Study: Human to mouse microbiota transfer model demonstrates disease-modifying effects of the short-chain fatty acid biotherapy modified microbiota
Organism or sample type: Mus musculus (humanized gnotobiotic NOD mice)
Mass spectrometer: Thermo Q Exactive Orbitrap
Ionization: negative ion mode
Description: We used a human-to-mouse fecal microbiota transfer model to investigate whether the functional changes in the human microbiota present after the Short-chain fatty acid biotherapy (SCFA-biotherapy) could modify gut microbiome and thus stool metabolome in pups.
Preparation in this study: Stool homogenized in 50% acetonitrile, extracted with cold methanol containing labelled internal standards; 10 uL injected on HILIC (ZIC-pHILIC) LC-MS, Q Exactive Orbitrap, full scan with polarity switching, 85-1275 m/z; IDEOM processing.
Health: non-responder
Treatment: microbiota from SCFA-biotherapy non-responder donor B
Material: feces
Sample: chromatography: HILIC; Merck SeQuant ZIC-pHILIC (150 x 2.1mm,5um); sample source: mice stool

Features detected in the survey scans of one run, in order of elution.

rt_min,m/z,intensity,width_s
14.85,88.0402,1.4e6,16
14.85,234.0615,1.1e6,23
14.85,232.0456,9.8e5,15
14.85,280.0919,7.7e5,16
14.85,241.0021,7.4e5,17
14.85,257.1251,6.9e5,15
14.85,269.0883,6.2e5,30
14.85,209.0452,4.6e5,27
14.85,181.0139,3.9e5,19
14.85,348.0910,3.1e5,34
14.85,435.1130,2.9e5,25
14.86,290.0700,1.7e6,18
14.86,102.0558,1.2e6,16
14.86,237.0615,7.7e5,75
14.86,147.0431,3.7e5,14
14.88,301.0541,1.1e6,19
14.88,202.0031,6.6e5,14
14.88,208.0203,3.1e5,22
14.88,569.2090,2.7e5,55
14.88,344.0972,2.7e5,25
14.88,319.0658,2.5e5,26
14.89,152.0595,2.0e6,17
14.89,150.0228,1.4e6,20
14.89,290.0456,4.9e5,29
14.89,315.0826,4.5e5,11
14.91,297.1453,7.7e5,15
14.91,246.0610,7.3e5,78
14.91,224.0673,5.8e5,29
14.91,146.0577,5.7e5,14
14.91,186.0263,5.2e5,16
14.91,300.0846,4.4e5,33
14.91,184.0015,3.7e5,17
14.91,146.0300,3.3e5,10
14.92,131.0348,1.8e6,42
14.92,303.0716,1.5e6,26
14.92,306.0493,1.0e6,15
14.92,146.0658,7.7e5,6
14.92,146.0223,3.5e5,12
14.94,355.1501,8.9e5,13
14.94,346.1119,4.8e5,15
14.94,384.0943,3.0e5,19
14.94,94.0295,3.0e5,16
14.94,417.1872,2.8e5,29
14.95,327.0926,4.0e5,27
14.95,242.1508,3.2e5,15
14.95,287.1721,2.8e5,11
14.97,262.0564,2.1e6,21
14.97,280.1051,1.0e6,16
14.97,219.0507,7.9e5,35
14.97,240.0254,3.7e5,23
14.97,296.1610,3.4e5,16
14.99,213.0402,7.0e5,57
14.99,280.0490,4.0e5,26
14.99,482.1982,3.1e5,16
14.99,168.0522,2.8e5,23
15.00,124.0400,2.6e6,24
15.00,207.0507,5.1e5,45
15.00,430.1936,3.7e5,30
15.00,329.1347,3.6e5,12
15.00,127.0511,3.3e5,12
15.00,417.2344,2.4e5,13
15.02,391.1717,9.4e5,16
15.02,290.0876,9.2e5,25
15.02,306.1196,8.0e5,26
15.02,301.0783,6.3e5,65
15.02,187.0608,6.3e5,19
15.02,173.0927,4.3e5,18
15.02,287.1245,2.4e5,40
15.03,271.1412,1.4e6,16
15.03,199.0246,1.4e6,45
15.03,142.0507,1.1e6,37
15.03,196.0613,9.3e5,24
15.03,451.1928,7.9e5,54
15.03,464.2145,4.9e5,17
15.03,313.1139,4.8e5,17
15.03,430.2288,4.5e5,27
15.03,543.2405,3.3e5,26
15.03,87.0085,3.3e5,80
15.03,219.1751,2.6e5,88
15.05,266.0883,2.0e6,16
15.05,101.0242,1.2e6,77
15.05,90.9712,1.2e6,17
15.05,152.0724,9.5e5,15
15.05,218.0388,6.2e5,21
15.05,94.0296,4.1e5,12
15.05,167.0434,3.7e5,14
15.06,119.0347,9.0e5,50
15.06,144.0776,5.9e5,14
15.08,229.0351,1.3e6,26
15.08,286.1057,6.4e5,28
15.08,389.1676,4.8e5,30
15.08,119.5218,2.5e5,9
15.09,89.0242,1.7e6,18
15.09,143.0348,9.5e5,66
15.09,141.0165,4.7e5,21
15.09,149.0453,4.2e5,70
15.09,291.1196,2.6e5,52
15.11,160.0613,8.7e5,39
15.11,378.1037,6.2e5,22
15.11,215.0670,4.6e5,16
15.11,317.1471,3.6e5,13
15.11,359.1192,2.8e5,15
15.12,359.0616,6.8e5,23
15.12,227.0388,5.3e5,24
15.12,313.1519,4.4e5,17
15.12,209.0122,2.9e5,16
15.14,175.0246,1.8e6,22
15.14,113.0242,1.6e6,64
15.14,233.0775,8.3e5,16
15.14,314.0870,5.7e5,17
15.14,243.0177,5.4e5,70
15.14,162.0406,4.3e5,15
15.14,277.1043,4.3e5,22
15.14,155.0348,3.1e5,59
15.14,371.1568,3.0e5,37
15.15,260.1247,4.1e5,16
15.15,423.1179,3.0e5,14
15.15,242.1870,2.8e5,21
15.17,269.0663,1.3e6,32
15.17,340.1106,1.3e6,16
15.17,245.0664,1.2e6,23
15.17,236.0773,1.1e6,21
15.17,332.1461,6.1e5,26
15.17,373.1607,4.8e5,17
15.17,357.1420,4.2e5,16
15.17,531.2766,2.8e5,17
15.17,218.0299,2.6e5,16
15.18,300.1390,5.2e5,22
15.18,126.0559,4.0e5,20
15.18,637.2678,3.7e5,11
15.18,401.1564,3.3e5,15
15.20,310.0683,4.8e5,16
15.20,235.0821,3.0e5,18
15.21,316.1149,1.3e6,61
15.21,414.1990,3.8e5,59
15.21,356.0830,3.3e5,9
15.21,423.0595,3.2e5,23
15.21,375.1707,3.1e5,17
15.21,275.1008,3.1e5,13
15.21,245.0295,2.7e5,32
15.21,239.0666,2.4e5,19
15.21,132.0465,2.4e5,14
15.23,415.1822,1.3e6,42
15.23,247.0932,5.9e5,42
15.23,275.0765,5.4e5,23
15.23,413.1076,4.6e5,21
15.23,451.1664,4.2e5,11
15.23,336.0390,3.0e5,21
15.23,169.0504,2.6e5,33
15.23,243.0869,2.5e5,18
15.24,115.0035,8.5e5,16
15.24,171.0297,8.5e5,22
15.24,318.0818,4.4e5,30
15.24,295.0667,3.9e5,17
15.24,345.1787,3.3e5,13
15.24,318.1691,2.6e5,5
15.24,486.1823,2.5e5,36
15.26,374.1676,1.7e6,15
15.26,211.0011,1.4e6,21
15.26,171.0062,9.4e5,14
15.26,190.0507,4.3e5,28
15.26,187.9875,3.5e5,15
15.26,253.0022,3.0e5,17
15.27,159.0296,1.5e6,26
15.27,254.1229,9.8e5,15
15.27,189.0403,5.7e5,25
15.27,169.9859,3.9e5,15
15.27,309.1453,3.0e5,18
15.27,114.0195,3.0e5,22
15.27,172.0099,2.9e5,15
15.29,154.0119,1.6e6,18
15.29,190.0718,1.1e6,17
15.29,289.1403,9.6e5,32
15.29,266.0767,3.8e5,15
15.29,329.1098,3.7e5,18
15.29,115.0399,3.6e5,30
15.29,551.2566,3.5e5,57
15.30,217.0825,1.4e6,31
15.30,210.0517,3.5e5,17
15.30,398.1922,2.9e5,46
15.30,379.1713,2.8e5,40
15.32,229.0463,3.5e5,22
15.32,334.0332,3.0e5,15
15.33,305.1351,2.2e6,20
15.33,230.0302,1.4e6,16
15.33,198.0405,6.7e5,18
15.33,157.0140,4.2e5,24
15.33,255.0724,3.9e5,18
15.33,430.1578,3.7e5,16
15.33,306.0821,2.9e5,26
15.33,268.0491,2.4e5,25
15.35,491.2657,9.4e5,77
15.35,282.0646,6.4e5,16
15.35,281.0332,4.7e5,19
15.35,377.1559,3.9e5,21
15.35,232.0823,3.8e5,17
15.35,132.0665,3.2e5,15
15.35,327.1556,2.8e5,17
15.35,174.0229,2.7e5,16
15.35,297.0609,2.5e5,35
